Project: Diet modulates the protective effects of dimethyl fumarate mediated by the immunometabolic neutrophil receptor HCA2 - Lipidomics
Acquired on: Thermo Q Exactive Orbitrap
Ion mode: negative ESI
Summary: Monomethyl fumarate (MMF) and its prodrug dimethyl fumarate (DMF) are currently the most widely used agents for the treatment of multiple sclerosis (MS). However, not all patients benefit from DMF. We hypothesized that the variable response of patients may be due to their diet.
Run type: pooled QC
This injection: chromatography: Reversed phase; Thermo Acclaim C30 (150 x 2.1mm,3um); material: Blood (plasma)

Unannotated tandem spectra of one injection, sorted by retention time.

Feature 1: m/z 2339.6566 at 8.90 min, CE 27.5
# over 20%
253.217 / 255.234 / 303.233 / 509.203 / 766.539 / 987.181 / 1060.308 / 1075.559 / 2219.421
# 5 to 20%
559.619

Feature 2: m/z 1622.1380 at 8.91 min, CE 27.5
# over 20%
255.234 / 289.100 / 290.999 / 303.233 / 304.236 / 306.923 / 1088.947
# 5 to 20%
175.516 / 212.991 / 245.066

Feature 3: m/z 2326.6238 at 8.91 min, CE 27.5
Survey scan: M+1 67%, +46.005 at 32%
# over 20%
218.744 / 276.544 / 283.244 / 327.234 / 346.496 / 358.928 / 452.080 / 810.782 / 946.592

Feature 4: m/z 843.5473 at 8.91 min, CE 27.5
# over 20%
61.988 / 91.975
# 5 to 20%
66.008 / 188.225 / 201.142 / 220.754 / 303.232 / 498.692 / 635.159 / 695.354

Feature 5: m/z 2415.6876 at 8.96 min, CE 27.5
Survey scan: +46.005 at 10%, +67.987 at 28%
# over 20%
255.233 / 303.233 / 766.540
# 5 to 20%
259.244 / 281.249 / 304.236 / 480.308 / 767.544 / 792.558
# up to 5%
793.568

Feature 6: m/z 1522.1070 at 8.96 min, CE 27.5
# over 20%
241.217 / 288.293 / 740.548
# 5 to 20%
152.997 / 287.286
# up to 5%
248.311 / 460.314 / 1119.947 / 1132.711 / 1335.148

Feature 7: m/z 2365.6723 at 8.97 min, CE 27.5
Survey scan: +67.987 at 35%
# over 20%
255.234 / 281.247 / 303.234 / 418.922 / 766.539 / 1190.499 / 2194.612
# 5 to 20%
356.139 / 431.497 / 438.334

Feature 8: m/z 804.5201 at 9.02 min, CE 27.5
# over 20%
255.233 / 256.237 / 279.233 / 280.237 / 281.240
# 5 to 20%
257.240 / 282.253 / 327.233 / 744.545
# up to 5%
168.044

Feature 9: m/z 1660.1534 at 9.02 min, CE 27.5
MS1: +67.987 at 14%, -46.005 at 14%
# over 20%
281.249 / 303.233 / 304.237 / 792.548
# 5 to 20%
259.244 / 282.252 / 488.322 / 506.326 / 793.560 / 1624.453

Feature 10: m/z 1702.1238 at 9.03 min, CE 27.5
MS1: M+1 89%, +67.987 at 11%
# over 20%
119.813 / 120.062 / 120.210 / 143.920 / 144.144 / 365.540 / 366.195 / 566.527 / 661.724

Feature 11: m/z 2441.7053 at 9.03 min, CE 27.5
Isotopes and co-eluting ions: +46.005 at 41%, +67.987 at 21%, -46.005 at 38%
# over 20%
244.332 / 266.282 / 281.249 / 303.234 / 338.125 / 479.400 / 547.907 / 622.857 / 1219.012 / 2007.274

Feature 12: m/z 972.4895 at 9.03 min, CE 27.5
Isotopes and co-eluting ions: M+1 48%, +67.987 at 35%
# over 20%
91.974 / 316.685 / 457.714 / 567.990 / 790.002
# 5 to 20%
204.124

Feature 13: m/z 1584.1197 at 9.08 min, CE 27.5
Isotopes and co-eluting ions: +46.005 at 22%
# over 20%
255.233 / 279.233 / 303.233 / 742.540 / 766.540
# 5 to 20%
480.310
# up to 5%
168.044

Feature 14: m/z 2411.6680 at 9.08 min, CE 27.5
# over 20%
204.478 / 279.667 / 977.239 / 1588.826

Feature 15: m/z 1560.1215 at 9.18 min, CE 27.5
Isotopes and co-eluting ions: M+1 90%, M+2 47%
# over 20%
255.233 / 279.233 / 742.541
# 5 to 20%
480.310

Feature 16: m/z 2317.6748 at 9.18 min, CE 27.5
# over 20%
255.233 / 279.233 / 742.541
# 5 to 20%
280.237 / 480.310 / 743.544

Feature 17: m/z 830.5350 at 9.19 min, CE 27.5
# over 20%
279.233 / 280.237 / 281.245 / 282.252
# 5 to 20%
91.974 / 168.044 / 283.254 / 327.233 / 770.560
# up to 5%
520.304

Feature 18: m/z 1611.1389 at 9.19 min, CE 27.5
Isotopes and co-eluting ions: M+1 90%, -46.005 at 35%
# over 20%
255.234 / 279.234 / 280.236 / 281.249 / 303.233 / 304.236 / 742.543 / 792.558
# 5 to 20%
743.542 / 1495.545

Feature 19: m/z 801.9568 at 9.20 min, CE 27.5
# over 20%
255.234 / 279.233
# up to 5%
480.310 / 742.540

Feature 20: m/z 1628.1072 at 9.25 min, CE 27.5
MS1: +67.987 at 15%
# over 20%
112.987 / 255.232 / 279.233 / 1014.861 / 1093.077
# 5 to 20%
181.743 / 196.652 / 213.644 / 283.168 / 311.902

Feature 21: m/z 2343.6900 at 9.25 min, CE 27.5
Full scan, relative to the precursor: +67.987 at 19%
# over 20%
255.234 / 279.233 / 742.543
# 5 to 20%
280.237 / 281.249 / 743.549 / 768.557

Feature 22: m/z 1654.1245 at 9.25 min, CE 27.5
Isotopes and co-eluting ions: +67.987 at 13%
# over 20%
173.871 / 175.082 / 214.315 / 219.418 / 255.235 / 279.233 / 662.924 / 1015.857
# 5 to 20%
131.017

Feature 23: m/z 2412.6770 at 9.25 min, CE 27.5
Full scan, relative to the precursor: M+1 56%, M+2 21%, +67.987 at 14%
# over 20%
279.234 / 470.651 / 532.534 / 726.212 / 2023.923 / 2130.744

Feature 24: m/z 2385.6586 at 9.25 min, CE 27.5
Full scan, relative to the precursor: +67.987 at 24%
# over 20%
179.597 / 244.948 / 279.234 / 366.722 / 456.963 / 523.486 / 715.954 / 1014.620 / 2018.917

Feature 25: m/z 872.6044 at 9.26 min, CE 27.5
# over 20%
89.025 / 91.977 / 112.987
# 5 to 20%
174.013 / 228.004 / 279.233 / 333.674 / 388.398 / 784.106 / 809.200

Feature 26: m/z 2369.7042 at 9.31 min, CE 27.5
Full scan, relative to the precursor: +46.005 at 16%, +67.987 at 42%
# over 20%
279.233 / 281.249 / 768.556
# 5 to 20%
255.233 / 280.237 / 506.324 / 742.548 / 743.555 / 1854.579
# up to 5%
488.315

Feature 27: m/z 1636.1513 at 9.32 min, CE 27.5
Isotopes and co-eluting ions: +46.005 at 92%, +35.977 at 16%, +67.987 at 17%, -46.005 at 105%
# over 20%
279.233 / 281.248 / 303.233 / 304.238 / 475.847 / 617.783 / 783.540 / 1001.983
# 5 to 20%
129.197 / 260.935

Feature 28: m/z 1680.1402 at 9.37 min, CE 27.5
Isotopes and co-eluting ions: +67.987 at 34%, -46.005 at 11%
# over 20%
248.009 / 267.735 / 279.231 / 281.246 / 332.037 / 414.585 / 457.969 / 460.199 / 600.472 / 605.577

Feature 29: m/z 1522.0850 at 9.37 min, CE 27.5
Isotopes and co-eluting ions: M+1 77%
# over 20%
255.232 / 281.248 / 303.233
# 5 to 20%
140.013 / 212.336 / 382.535 / 506.057 / 738.502 / 921.096 / 1432.537

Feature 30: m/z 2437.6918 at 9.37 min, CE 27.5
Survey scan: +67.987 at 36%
# over 20%
209.491 / 279.234 / 297.452 / 329.432 / 583.135 / 682.206 / 1609.294 / 1633.790
